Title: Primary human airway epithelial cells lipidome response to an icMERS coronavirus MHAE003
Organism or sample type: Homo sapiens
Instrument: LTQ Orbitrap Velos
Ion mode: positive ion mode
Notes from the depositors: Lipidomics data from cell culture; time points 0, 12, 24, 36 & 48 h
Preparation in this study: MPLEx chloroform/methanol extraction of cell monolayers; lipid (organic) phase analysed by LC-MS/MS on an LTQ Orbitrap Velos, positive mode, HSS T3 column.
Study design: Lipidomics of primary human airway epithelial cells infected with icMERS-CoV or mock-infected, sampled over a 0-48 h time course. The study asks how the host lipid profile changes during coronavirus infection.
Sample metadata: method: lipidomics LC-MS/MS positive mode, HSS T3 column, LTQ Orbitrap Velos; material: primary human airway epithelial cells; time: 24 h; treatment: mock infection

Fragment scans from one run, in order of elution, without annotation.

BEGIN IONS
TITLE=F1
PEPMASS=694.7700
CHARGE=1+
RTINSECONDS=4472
380.665 6
381.682 8
676.121 100
677.091 8
END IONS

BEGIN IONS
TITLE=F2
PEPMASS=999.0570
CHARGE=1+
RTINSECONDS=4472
939.291 7
941.405 3
943.299 10
957.276 4
963.400 11
964.214 3
969.292 6
971.413 4
981.304 100
982.376 9
END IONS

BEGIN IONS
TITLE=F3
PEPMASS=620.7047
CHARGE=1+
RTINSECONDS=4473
619.694 13
620.356 1
620.403 1
620.450 1
620.496 1
620.543 1
620.706 100
620.870 1
620.917 1
621.104 1
END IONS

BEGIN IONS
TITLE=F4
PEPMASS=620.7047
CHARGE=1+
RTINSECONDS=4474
620.081 16
620.954 100
END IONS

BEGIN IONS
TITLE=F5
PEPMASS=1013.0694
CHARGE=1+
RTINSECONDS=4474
688.908 5
956.312 5
957.290 31
967.395 9
977.386 9
978.325 13
981.257 8
994.730 17
995.436 100
996.515 22
END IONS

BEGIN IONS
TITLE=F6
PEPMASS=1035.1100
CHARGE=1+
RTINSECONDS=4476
664.939 24
665.963 35
977.193 6
978.133 8
979.243 91
999.432 6
1001.377 9
1002.221 7
1017.272 100
1018.338 9
END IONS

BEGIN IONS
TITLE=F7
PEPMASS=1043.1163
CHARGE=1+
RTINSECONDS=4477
744.010 10
746.032 8
772.092 12
983.215 11
987.333 19
996.399 18
1007.348 8
1024.593 9
1025.437 100
1026.402 24
END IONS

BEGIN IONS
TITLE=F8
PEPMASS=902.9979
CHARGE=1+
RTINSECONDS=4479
547.892 15
594.984 12
603.819 38
650.929 14
665.944 20
666.980 58
845.115 19
884.230 46
885.270 100
886.220 74
END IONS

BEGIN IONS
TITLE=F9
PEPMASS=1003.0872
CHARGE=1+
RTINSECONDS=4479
196.123 35
203.142 100
460.122 38
466.443 36
597.342 38
628.897 37
671.302 39
881.042 33
985.088 86
END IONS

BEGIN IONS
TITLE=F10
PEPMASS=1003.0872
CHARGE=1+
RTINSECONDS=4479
634.807 9
677.981 9
891.268 7
942.869 9
945.318 8
947.394 16
967.455 11
968.446 35
985.367 100
986.472 21
END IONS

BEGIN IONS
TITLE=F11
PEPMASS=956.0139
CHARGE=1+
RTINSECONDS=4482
673.827 8
896.238 6
898.231 16
906.118 6
914.346 6
920.259 12
924.235 7
937.238 28
938.272 100
939.349 11
END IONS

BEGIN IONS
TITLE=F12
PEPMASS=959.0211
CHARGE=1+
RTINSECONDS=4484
885.196 3
906.281 14
922.357 2
924.203 100
925.259 2
940.330 14
941.390 22
942.280 73
END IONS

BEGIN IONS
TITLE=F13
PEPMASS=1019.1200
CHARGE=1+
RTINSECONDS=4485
125.927 55
203.757 57
281.238 57
317.909 47
371.446 50
469.266 62
474.282 53
824.604 59
962.825 100
1001.031 62
END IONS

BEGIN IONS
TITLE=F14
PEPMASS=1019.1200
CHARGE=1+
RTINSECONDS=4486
608.967 3
620.855 6
963.286 7
964.169 15
970.415 5
983.381 9
984.398 7
1000.460 9
1001.345 100
1002.184 6
END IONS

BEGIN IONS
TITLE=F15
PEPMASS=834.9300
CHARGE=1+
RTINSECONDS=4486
272.295 6
273.298 4
300.326 15
301.329 12
328.357 5
329.361 5
356.388 5
357.392 6
816.916 4
834.928 100
END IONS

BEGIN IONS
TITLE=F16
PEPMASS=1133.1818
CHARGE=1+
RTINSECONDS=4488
288.971 3
308.840 3
319.655 3
629.516 4
998.674 3
1019.918 3
1020.927 19
1076.973 11
1080.955 3
1133.175 100
END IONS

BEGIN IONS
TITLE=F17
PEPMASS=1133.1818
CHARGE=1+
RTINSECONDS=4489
629.850 3
1021.343 10
1074.250 3
1076.199 6
1077.339 100
1078.190 4
1089.526 2
1115.466 19
END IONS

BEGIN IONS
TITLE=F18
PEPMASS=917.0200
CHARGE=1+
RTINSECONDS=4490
594.914 8
648.990 6
859.368 9
871.266 5
881.288 11
882.253 16
887.300 7
898.308 21
899.221 100
900.185 72
END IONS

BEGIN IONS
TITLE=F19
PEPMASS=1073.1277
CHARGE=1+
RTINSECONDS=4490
688.938 22
689.958 24
716.995 79
717.868 66
773.032 21
774.053 38
1010.395 45
1038.424 36
1055.237 100
1056.276 76
END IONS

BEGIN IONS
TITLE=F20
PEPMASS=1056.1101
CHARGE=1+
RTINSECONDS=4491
805.632 5
997.412 6
999.482 4
1000.394 11
1001.370 40
1021.377 12
1022.420 7
1023.376 4
1039.322 100
1040.413 17
END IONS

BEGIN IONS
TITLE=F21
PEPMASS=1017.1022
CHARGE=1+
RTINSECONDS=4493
606.951 14
717.905 10
957.788 14
961.222 14
962.227 10
964.456 14
981.341 15
982.414 42
999.314 100
1000.339 99
END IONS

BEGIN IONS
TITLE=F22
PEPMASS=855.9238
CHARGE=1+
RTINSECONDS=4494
558.799 7
559.837 10
587.947 10
589.863 8
603.973 9
674.012 8
758.266 7
786.192 8
838.141 100
839.049 8
END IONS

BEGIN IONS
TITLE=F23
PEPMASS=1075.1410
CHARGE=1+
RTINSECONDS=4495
737.864 16
818.245 19
998.217 22
1012.429 13
1019.183 42
1028.194 36
1039.535 12
1040.434 19
1057.216 100
1058.274 33
END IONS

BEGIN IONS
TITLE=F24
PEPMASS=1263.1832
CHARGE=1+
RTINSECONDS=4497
549.823 9
900.124 11
1124.149 16
1175.731 12
1203.728 10
1229.125 11
1244.019 8
1244.713 26
1245.639 89
1246.448 100
END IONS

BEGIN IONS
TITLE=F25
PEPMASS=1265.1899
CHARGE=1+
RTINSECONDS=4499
652.939 19
680.956 54
1163.613 17
1177.593 39
1192.908 17
1205.761 36
1207.730 31
1247.146 87
1247.812 69
1248.582 100
END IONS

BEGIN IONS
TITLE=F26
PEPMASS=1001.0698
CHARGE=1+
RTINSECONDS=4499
203.143 100
245.191 37
290.304 33
420.427 30
509.577 30
539.591 45
792.575 35
915.256 43
984.072 56
END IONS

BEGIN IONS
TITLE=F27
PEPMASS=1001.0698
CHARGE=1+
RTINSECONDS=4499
539.844 5
890.292 5
928.468 5
942.086 7
946.270 8
949.297 14
966.417 8
967.349 100
984.228 47
985.376 39
END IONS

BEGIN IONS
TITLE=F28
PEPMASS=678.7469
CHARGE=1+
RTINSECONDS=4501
341.406 5
548.912 14
590.924 13
635.069 16
660.976 100
661.907 59
END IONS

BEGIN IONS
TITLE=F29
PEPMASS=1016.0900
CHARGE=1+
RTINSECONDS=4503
876.187 6
956.084 13
960.305 11
963.383 7
980.447 14
981.401 32
982.465 6
997.593 23
998.404 100
999.396 40
END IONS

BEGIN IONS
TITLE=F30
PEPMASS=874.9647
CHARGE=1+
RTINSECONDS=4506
562.846 15
590.869 14
618.963 13
857.244 100
858.233 99
END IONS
